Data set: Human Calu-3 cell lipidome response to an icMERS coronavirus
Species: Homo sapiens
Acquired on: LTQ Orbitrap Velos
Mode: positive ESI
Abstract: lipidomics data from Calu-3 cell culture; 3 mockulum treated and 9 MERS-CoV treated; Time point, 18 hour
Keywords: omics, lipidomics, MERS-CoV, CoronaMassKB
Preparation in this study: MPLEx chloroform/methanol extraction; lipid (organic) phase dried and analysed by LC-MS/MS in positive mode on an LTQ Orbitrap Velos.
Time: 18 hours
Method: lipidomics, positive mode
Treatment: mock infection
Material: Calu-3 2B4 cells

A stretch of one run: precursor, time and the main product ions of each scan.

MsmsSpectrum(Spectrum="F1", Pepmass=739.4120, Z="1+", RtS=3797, productMz=[365.3737,722.2381,618.6782,640.6869,339.9979,592.6333,614.6844,619.7327,641.6583,370.4341,720.9730,593.7341,615.7753,470.4957,441.2200,442.3460,720.1308,679.6942], int=[999,492,244,226,215,151,146,135,91,71,58,46,45,37,33,28,25,23])

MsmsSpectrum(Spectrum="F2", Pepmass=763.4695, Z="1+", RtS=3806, productMz=[407.4656,184.0282,389.4395,621.7184,746.5280,322.0315,622.8416,745.8849,184.9975,665.7444,578.6879,506.2105,639.7538,507.2337,283.1281,284.0549,508.2411,620.7813], int=[999,790,443,260,242,219,148,129,103,66,64,64,61,55,54,53,51,49])

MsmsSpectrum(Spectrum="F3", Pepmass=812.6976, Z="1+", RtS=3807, productMz=[184.0736,650.6459,264.2690,146.9819,207.9987,284.2959,265.2722,266.2861,149.0826,120.9663,628.5986,125.0000,384.3853,122.0715,629.6074,632.6334,109.1013,282.2791], int=[999,332,202,103,94,60,56,50,41,39,38,37,36,34,32,29,27,26])

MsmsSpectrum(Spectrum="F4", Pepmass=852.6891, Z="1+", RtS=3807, productMz=[852.6917,184.0740,185.0776,125.0002], int=[999,221,14,7])

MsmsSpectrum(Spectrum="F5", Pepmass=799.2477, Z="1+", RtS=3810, productMz=[183.9892,739.6271,740.6418,657.6718,738.6050,780.8332,618.7758,658.6945,781.8378,185.0835,617.7519,616.7509,421.3984,265.3045,497.4916,755.8477,755.1451,711.8043], int=[999,817,177,143,111,87,68,68,67,49,46,33,32,30,27,23,22,21])

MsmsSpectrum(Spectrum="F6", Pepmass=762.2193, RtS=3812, productMz=[620.6721,184.0027,505.1321,507.1162,283.0150,506.1342,281.0205,431.1069,282.0461,621.6628,432.0936,433.0899,284.0140,504.1866,619.7713,430.1114,185.0000,284.9945], int=[999,603,291,289,283,225,212,188,157,135,115,105,89,82,81,79,72,64])

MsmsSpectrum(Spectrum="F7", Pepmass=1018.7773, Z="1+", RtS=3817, productMz=[1000.8462,856.6378,676.7797,959.7861,958.6343,817.6918,388.0536,1000.0884,522.7316,838.9650,962.7760,857.6871,432.1836,731.5470,407.3193,592.7983,250.1908,734.3475], int=[999,951,579,237,208,198,178,165,149,145,139,135,135,129,124,124,123,118])

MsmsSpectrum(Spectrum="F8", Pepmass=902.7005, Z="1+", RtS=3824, productMz=[183.9767,761.7034,842.6386,843.6816,592.6265,884.7273,883.8566,844.7986,719.6946,841.6021,885.6270,717.7532], int=[999,526,288,147,71,59,46,33,32,29,28,26])

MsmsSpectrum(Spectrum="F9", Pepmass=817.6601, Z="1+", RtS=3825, productMz=[183.9442,184.9404,799.8397,185.9984,632.6845,759.6824], int=[999,238,165,60,35,25])

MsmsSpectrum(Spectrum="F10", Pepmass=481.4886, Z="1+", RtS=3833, productMz=[426.4902,427.4339,406.4631,388.4477,407.4658,408.4604,405.4689,390.4450], int=[999,216,178,42,39,31,30,27])

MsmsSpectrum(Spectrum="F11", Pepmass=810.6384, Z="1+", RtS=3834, productMz=[474.4903,669.7252,751.6851,792.7751,472.4855,449.4728,392.3712,337.3367,630.7468,448.4587,446.4675,750.7635,418.3962,419.4570,390.3775,450.4672,648.7519,627.6525], int=[999,651,539,188,170,157,147,132,128,103,77,69,66,61,58,58,44,43])

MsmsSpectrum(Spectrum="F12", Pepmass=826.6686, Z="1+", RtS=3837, productMz=[184.0155,767.6904,766.6440,685.7809,646.7084,645.7086,627.5883,664.7558,783.6797,504.4065,663.8091,782.6509], int=[999,407,271,132,80,61,51,47,44,44,27,24])

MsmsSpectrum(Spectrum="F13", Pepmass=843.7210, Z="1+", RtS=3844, productMz=[184.0111,825.8275,185.0064,784.6791,186.0245,783.9413,825.0972,813.9745,785.7827], int=[999,260,227,58,53,24,23,21,21])

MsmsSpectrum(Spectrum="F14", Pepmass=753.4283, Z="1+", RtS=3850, productMz=[379.4082,361.4053,736.3329,340.0246,734.9266], int=[999,335,331,180,34])

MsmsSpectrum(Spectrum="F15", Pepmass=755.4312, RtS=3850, productMz=[381.4228,738.4711,380.4308,363.4255,737.7716,361.3778,362.3979,342.0637,340.0101,695.5396,341.0057,736.1129,711.7227,377.9019,378.8884,279.3513,293.2907,696.7209], int=[999,822,572,422,393,338,299,263,221,96,83,67,53,39,38,34,28,27])

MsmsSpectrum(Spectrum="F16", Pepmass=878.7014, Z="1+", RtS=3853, productMz=[737.7554,183.9927,819.7105,737.0366,184.9441,818.8112,695.7375,592.6585], int=[999,790,101,84,40,36,33,21])

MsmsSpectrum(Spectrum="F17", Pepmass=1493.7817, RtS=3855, productMz=[873.5443,877.7184,893.6122,692.6943,1476.1741,746.7398,802.9474,719.6326,1438.0406,902.9662,599.7544,1434.1945,892.3693,1039.1954,772.8047,822.3215,931.7732,720.5135], int=[999,766,598,565,512,451,440,370,296,246,242,225,222,221,205,194,181,166])

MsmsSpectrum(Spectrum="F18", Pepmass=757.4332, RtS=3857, productMz=[381.4301,740.5621,739.6583,697.4802,380.4138,363.3996,379.4399,342.0515,698.6097,362.3816,738.2976,361.4022,420.4537,393.4066,574.5375,418.2975,390.3264,684.7032], int=[999,982,878,821,809,411,395,394,393,372,275,272,194,176,150,140,139,117])

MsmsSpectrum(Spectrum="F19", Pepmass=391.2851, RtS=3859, productMz=[148.9341,279.1437,113.0570,166.9570,294.3360,261.2175,373.3506,71.0177,374.3937,333.3169], int=[999,887,311,214,182,134,133,117,23,22])

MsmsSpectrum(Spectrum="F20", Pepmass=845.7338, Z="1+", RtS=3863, productMz=[184.0042,683.7529,184.9722,660.7223,827.8807,185.9681,682.8744,786.7281,826.9102,660.0758,785.7410], int=[999,325,222,197,173,69,55,52,41,29,21])

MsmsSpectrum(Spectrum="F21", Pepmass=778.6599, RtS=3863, productMz=[184.0737,654.6168,185.0771,371.0476,186.0779,146.9821,372.0508], int=[999,297,206,84,68,27,26])

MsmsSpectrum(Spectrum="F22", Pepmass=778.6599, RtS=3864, productMz=[654.6609,183.9837,371.0446,184.9775,372.0348,185.9663], int=[999,522,164,118,54,29])

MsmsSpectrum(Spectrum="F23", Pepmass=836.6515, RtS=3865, productMz=[474.3871,777.6259,695.6483,363.2764,818.6450,651.5787,446.3481,420.3516,475.4197,476.3718], int=[999,201,159,157,139,51,44,38,36,33])

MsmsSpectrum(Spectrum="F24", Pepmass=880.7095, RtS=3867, productMz=[880.7122,184.0737,185.0773,186.0779], int=[999,441,82,23])

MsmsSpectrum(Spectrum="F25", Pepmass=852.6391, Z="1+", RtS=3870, productMz=[184.0737,711.6304,425.4000,125.0000,203.1799], int=[999,147,133,34,24])

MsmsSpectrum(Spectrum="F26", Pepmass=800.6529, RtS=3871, productMz=[183.9985,740.6404,741.6275,659.7010,739.7130,504.3800,532.4563,461.5034,460.3713,560.4654], int=[999,438,171,95,43,38,29,28,24,22])

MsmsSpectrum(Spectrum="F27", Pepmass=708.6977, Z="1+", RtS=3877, productMz=[184.0736,495.2656,185.0772,186.0778,551.3290,455.2282,582.3686,328.0803,456.2310,581.3693,329.0850,439.1998,327.0761,522.6319,607.3875,438.9297,263.9053,146.1653], int=[999,350,202,172,171,138,123,93,82,61,60,55,51,42,42,39,38,37])

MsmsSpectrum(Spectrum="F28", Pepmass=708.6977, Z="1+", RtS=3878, productMz=[653.6756,691.7363,663.4254,582.4879,690.7266,581.5558,563.7216,650.8978,585.6216,184.0674,652.6093,597.4478,185.0821,469.4791,611.6977,455.3637,673.8396,583.4911], int=[999,928,723,587,540,331,287,225,201,181,156,144,137,102,89,86,85,70])

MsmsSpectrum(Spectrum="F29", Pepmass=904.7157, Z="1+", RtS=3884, productMz=[183.9334,844.6833,763.7618,592.4738,845.7274,886.8200,721.7522,887.7675,184.8716,822.7619,885.9285,574.5063], int=[999,253,208,124,104,78,50,44,42,38,23,22])

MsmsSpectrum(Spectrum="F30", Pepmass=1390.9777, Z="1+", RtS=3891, productMz=[808.6761,871.5607,862.5034,788.1372,853.7738,1225.5664,650.7117,799.4497,754.7164,1330.6018,1373.2004,1374.3702,898.9767,832.9551,987.3090,1331.3290,1344.7191,817.5145], int=[999,913,739,698,627,601,566,493,478,470,468,466,462,461,405,397,375,356])

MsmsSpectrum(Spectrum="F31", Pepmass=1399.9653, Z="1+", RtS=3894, productMz=[776.7362,851.4932,573.6145,803.8082,823.5906,777.7316,878.5743,852.6398,575.5442,824.6125,1381.8251,578.8085,547.4790,822.4961,850.5626,802.9598,902.8960,825.7141], int=[999,875,796,662,556,525,411,411,379,373,345,324,318,314,297,283,282,279])

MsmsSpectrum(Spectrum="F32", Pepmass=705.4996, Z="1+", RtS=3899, productMz=[327.0784,453.2194,579.3607,184.0737,705.5015,124.9998], int=[999,955,545,344,149,22])

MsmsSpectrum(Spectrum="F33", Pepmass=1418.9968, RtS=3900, productMz=[871.5746,799.4860,870.9060,825.4006,1401.7181,828.5631,843.5083,898.6384,1235.1973,880.7322,807.5673,1361.8267,689.5588,644.0250,782.6771,575.6208,853.7144,1362.7820], int=[999,370,368,368,365,363,352,318,293,291,265,243,238,191,155,151,149,129])

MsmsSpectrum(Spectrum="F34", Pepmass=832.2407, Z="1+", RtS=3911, productMz=[355.0705,184.0736,281.0515,221.0846,299.0622,149.0450,415.0373,341.0182,285.0100,359.0289,239.0953,225.0433,185.0772,400.9855,344.9770,266.9993,186.0779,147.0657], int=[999,558,469,454,314,284,248,237,193,191,151,146,127,122,82,81,73,71])

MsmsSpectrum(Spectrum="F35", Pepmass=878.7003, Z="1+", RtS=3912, productMz=[183.9788,737.6636,818.6724,819.6769,592.5367,695.7393], int=[999,267,152,109,44,28])

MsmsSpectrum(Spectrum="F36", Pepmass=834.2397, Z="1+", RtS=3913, productMz=[149.0451,221.0846,281.0515,184.0737,285.0100,299.0623,355.0704,341.0185,225.0437,283.0492,266.9998,357.0685,239.0949,282.0525,359.0302,147.0657,356.0710,120.9663], int=[999,823,788,711,628,548,531,367,340,332,329,317,292,290,250,243,233,232])

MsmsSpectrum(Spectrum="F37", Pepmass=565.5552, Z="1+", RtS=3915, productMz=[309.3186,253.2536,291.3164,297.3191,183.1022,155.0907,169.1044,141.0711,127.0695,197.1666,239.2081,113.0974,547.6879,281.2979,257.2011,137.0498,125.0782,351.4202], int=[999,496,460,394,267,251,248,221,193,189,161,159,130,110,95,87,64,61])

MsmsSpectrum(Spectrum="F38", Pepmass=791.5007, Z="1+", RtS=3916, productMz=[435.4534,606.6503,417.5090,183.9946,322.0261,605.6786,774.6132,667.7286,645.7113,650.7222,649.8391,773.8167,693.7919,185.0327,772.7864,731.7381,671.7305,607.3013], int=[999,917,489,420,195,178,160,149,132,81,78,75,72,71,70,42,33,30])

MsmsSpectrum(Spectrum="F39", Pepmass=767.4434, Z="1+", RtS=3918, productMz=[393.4153,642.6740,620.7058,375.3707,707.5943,749.5994,669.6221,750.5244,708.6487,340.0734,626.6144,668.6907,621.8124,646.6999,183.9775,711.7178,643.7789,723.6795], int=[999,363,357,330,315,315,290,276,212,204,187,139,135,127,126,113,108,77])

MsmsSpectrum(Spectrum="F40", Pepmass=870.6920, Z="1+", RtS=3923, productMz=[183.9656,812.7054,852.8019,811.6633,685.6078,851.9222,810.6914,606.4845], int=[999,115,72,71,65,37,33,30])

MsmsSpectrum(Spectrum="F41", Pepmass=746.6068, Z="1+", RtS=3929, productMz=[183.9760,605.5958,510.6173,728.7831,727.9136], int=[999,307,49,42,22])

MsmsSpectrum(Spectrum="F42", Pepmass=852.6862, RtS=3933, productMz=[183.9927,711.6808,793.6746,792.7090,672.7274,690.7731,669.7451,792.0020,834.8957,566.6202], int=[999,659,602,566,135,54,37,33,22,21])

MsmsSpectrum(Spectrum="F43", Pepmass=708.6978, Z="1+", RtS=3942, productMz=[184.0736,185.0772,186.0783,264.2674,693.3524,288.8417,372.1300,188.1778,456.1231,118.9358,495.8457,255.1287,112.8888,645.0706,231.1786,260.1990,223.0085], int=[999,220,187,131,107,75,73,67,63,63,60,59,57,57,55,54,52])

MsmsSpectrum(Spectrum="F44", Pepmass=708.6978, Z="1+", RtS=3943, productMz=[650.7106,691.7131,690.7630,632.7170,663.5571,184.0104,653.6398,673.8008,652.5931,689.9260,563.6552,649.2432,651.6514,693.5242,582.5961,186.0816,409.4066,620.8663], int=[999,667,593,557,510,299,145,140,133,110,100,78,73,72,61,57,56,54])

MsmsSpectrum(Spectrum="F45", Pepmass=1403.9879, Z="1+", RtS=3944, productMz=[754.4395,1386.1407,1090.4395,1164.1855,1379.1313,793.7458,755.5419,1344.1741,1043.0206,1139.0135,764.8091,796.8430,1016.0096,616.8199,792.8079,1360.2078,779.6919,825.6927], int=[999,766,565,538,513,446,409,398,396,383,365,362,336,316,312,308,298,298])

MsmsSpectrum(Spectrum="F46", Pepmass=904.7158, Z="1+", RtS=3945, productMz=[183.9502,763.6694,592.5175,844.7332,886.8115,887.8220,845.7878,846.7298,885.9891,843.5757,721.7382,184.9425,575.6014,861.6992,605.5543,869.8505,650.7051], int=[999,901,138,123,90,69,50,47,39,36,36,33,25,25,24,23,22])

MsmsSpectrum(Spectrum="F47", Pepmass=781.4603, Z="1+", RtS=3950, productMz=[407.4201,389.4230,764.3085,340.0241,656.7586,763.0996,657.7487], int=[999,449,248,195,54,32,28])

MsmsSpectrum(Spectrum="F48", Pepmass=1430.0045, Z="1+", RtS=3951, productMz=[603.5902,576.5514,575.6971,602.5081,853.5947,847.7629,1412.1740,578.6550,756.6161,854.6483,577.5595,863.5201,819.7725,851.6847,604.3492,459.3361,1410.9470,832.5048], int=[999,833,649,624,536,514,483,372,371,344,313,277,275,216,213,211,209,206])

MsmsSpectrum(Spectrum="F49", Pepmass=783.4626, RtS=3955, productMz=[407.4312,409.4188,408.4568,766.4595,389.4293,391.4314,390.4306,765.3211,723.5308,340.0715,342.0235,341.0320,724.5839,599.6133,184.0710,764.0711,319.3984,209.2461], int=[999,786,696,567,317,292,288,240,211,160,149,57,52,50,33,31,30,24])

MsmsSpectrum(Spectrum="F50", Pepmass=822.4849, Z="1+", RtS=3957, productMz=[183.9704,763.5675,779.6647,804.7825,724.6062,681.6416,803.8667,805.8171,462.4151,639.4585,642.7296], int=[999,464,82,55,38,36,33,31,26,21,20])

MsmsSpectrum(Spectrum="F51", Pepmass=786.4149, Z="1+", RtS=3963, productMz=[184.0736,395.3524,339.2898,786.4156,367.3219,392.2922,313.2740,448.3564,423.3843,125.0000], int=[999,281,179,65,50,44,33,29,29,28])

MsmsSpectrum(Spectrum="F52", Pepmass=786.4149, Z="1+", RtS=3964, productMz=[392.3090,448.3829,184.0039,395.3632,768.6487,420.3488,339.3587,474.4062,364.3323,476.4948,367.4146,423.4422,645.7649,390.3868,294.3108], int=[999,652,358,294,281,167,111,95,70,68,55,46,37,29,23])

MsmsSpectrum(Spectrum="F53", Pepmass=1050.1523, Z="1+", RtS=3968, productMz=[525.5811,526.5842,524.5778,527.5876,268.3005,296.3318], int=[999,526,496,26,25,24])

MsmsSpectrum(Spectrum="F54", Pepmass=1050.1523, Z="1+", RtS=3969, productMz=[525.6329,524.7745,526.5506], int=[999,709,393])

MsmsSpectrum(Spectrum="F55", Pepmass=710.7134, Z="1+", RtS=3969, productMz=[693.7032,652.7333,465.4801,521.4887,493.5041,692.6437,439.4058,549.5784,411.4000,325.2872,423.4767,437.4445,283.1989,311.2769,467.4990,535.4586,479.5784,577.6163], int=[999,899,680,678,562,506,427,415,377,338,282,234,152,130,119,99,86,82])

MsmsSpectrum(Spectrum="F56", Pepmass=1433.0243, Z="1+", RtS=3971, productMz=[853.6130,1407.2180,1374.1875,845.6080,859.5782,1416.4491,1415.5088,471.3571,749.7664,613.2223,835.5442,726.7462,849.5503,1349.1376,808.7106,871.6379,851.5364,673.7227], int=[999,961,836,729,649,606,588,567,554,506,459,453,426,419,418,393,390,383])

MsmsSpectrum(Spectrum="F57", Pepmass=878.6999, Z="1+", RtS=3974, productMz=[184.0003,818.6344,819.7006,737.7648,835.7603,604.6256,592.6265,695.7441,861.7542], int=[999,237,175,103,60,43,24,24,21])

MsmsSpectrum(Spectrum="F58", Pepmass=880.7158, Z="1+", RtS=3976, productMz=[739.7326,183.9435,184.9305,821.7303,862.8666,820.6259,592.5306,186.0225,738.8519], int=[999,796,69,60,45,32,25,22,21])

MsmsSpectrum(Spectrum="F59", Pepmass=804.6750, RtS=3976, productMz=[184.0737,185.0773,804.6766,186.0780,125.0000], int=[999,216,99,60,29])

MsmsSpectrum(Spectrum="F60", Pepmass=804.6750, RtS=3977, productMz=[183.9587,184.9396,185.9516,663.6960,605.5310], int=[999,204,46,43,31])

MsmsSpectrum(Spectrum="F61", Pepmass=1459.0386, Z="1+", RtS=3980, productMz=[875.5404,897.4541,1440.2190,601.5806,885.6505,726.5762,869.3717,884.1240,876.6042,853.5968,857.6792,1399.1410,575.5481,871.6213,858.6462,1274.1007,1155.2278,1441.3402], int=[999,843,785,652,645,505,458,419,409,399,399,391,363,354,353,340,325,322])

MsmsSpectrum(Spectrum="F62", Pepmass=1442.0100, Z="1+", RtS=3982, productMz=[851.6316,589.6322,865.6005,850.6724,866.6112,852.7074,577.5777,849.4458,864.6997,838.5881,591.6088,1423.5552,837.5332,590.6737,592.5717,879.6727,878.5991,853.5262], int=[999,812,789,546,538,434,419,361,323,288,266,265,265,250,236,232,209,208])

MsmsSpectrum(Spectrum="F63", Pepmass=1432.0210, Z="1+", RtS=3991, productMz=[907.8002,906.9567,603.7643,1413.6486,1414.4329,908.9369,849.5857,1253.2974,846.8555,855.5966,829.7100,1295.3075,862.9462,657.6178,576.5673,1373.8245,1151.5173,871.5797], int=[999,388,298,297,287,266,261,246,243,237,222,194,168,158,157,152,150,146])

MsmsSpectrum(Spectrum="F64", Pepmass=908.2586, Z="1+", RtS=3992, productMz=[184.0736,185.0773,355.0705,221.0843,341.0177,357.0687,281.0507,149.0447,359.0287,124.9998,186.0778,343.0160,356.0719,299.0619,285.0087,225.0430,342.0198,429.0909], int=[999,146,79,65,59,46,42,41,40,31,29,29,28,28,26,24,22,20])

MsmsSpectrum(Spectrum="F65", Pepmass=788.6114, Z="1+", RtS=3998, productMz=[184.0120,647.6971,603.5915,770.7827,393.3228,769.8782,392.3104,184.9380,449.4600], int=[999,430,85,60,35,33,29,29,22])

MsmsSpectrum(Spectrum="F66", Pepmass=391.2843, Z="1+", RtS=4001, productMz=[148.9315,279.0807,113.0533,166.9643,261.0504,373.3572,71.0274,374.3326], int=[999,939,304,268,186,162,142,28])

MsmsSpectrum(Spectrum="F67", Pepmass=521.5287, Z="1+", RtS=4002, productMz=[467.5067,447.4827,429.4937,449.4761,431.4766], int=[999,216,46,32,26])

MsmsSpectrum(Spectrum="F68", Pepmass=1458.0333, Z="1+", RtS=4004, productMz=[853.6384,881.7336,852.6277,602.7000,879.8221,603.5273,601.5922,605.6895,1400.1581,849.7340,604.7532,857.5947,880.7209,717.6617,1440.3676,579.7140,851.6742,845.9297], int=[999,911,697,658,631,579,524,523,481,439,422,422,362,351,312,278,277,266])

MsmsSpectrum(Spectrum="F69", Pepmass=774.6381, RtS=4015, productMz=[183.9545,756.7594,633.6694,755.8383,184.7942,538.6948,731.6284], int=[999,47,42,27,26,22,20])

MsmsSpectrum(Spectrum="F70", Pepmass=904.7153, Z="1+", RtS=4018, productMz=[184.0033,844.8062,845.7333,886.8385,721.8168,887.8776,843.7633,763.8535,885.9868,594.6572,846.8547,592.5804,605.6358,577.6695], int=[999,468,305,102,70,60,55,51,47,41,32,26,25,21])

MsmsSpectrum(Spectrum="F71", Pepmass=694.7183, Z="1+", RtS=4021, productMz=[636.6965,676.7034,677.6431,631.7328,659.6483,184.0213,658.8259,356.4135,383.4083,311.2856,660.7720,638.6172,641.8399,662.8159,309.1951,397.4712,435.9004,307.2038], int=[999,665,203,121,120,81,77,71,71,64,55,53,53,46,43,42,38,36])

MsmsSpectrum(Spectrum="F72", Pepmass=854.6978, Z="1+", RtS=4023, productMz=[184.0001,579.5918,578.5862,837.8361,581.6222,795.7787,580.6448,794.7863,837.0185,504.5131,555.5594,577.6836,480.5858,713.8638,554.5925,811.7686], int=[999,194,140,100,82,71,68,61,59,47,46,43,40,37,26,24])

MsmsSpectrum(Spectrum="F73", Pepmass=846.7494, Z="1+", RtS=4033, productMz=[184.0201,661.7148,828.8560,185.0039,705.7720,787.7367,704.8409,828.1015], int=[999,274,162,152,101,41,21,21])

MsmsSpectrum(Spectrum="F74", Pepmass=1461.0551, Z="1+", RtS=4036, productMz=[886.4976,868.5328,857.4602,602.4755,897.4819,706.6035,885.4971,1387.3107,867.6781,873.4918,883.8022,1443.3704,900.6361,860.6168,989.8295,1232.9757,872.6506,878.7800], int=[999,793,500,445,432,387,375,354,346,337,324,294,291,287,268,241,229,225])
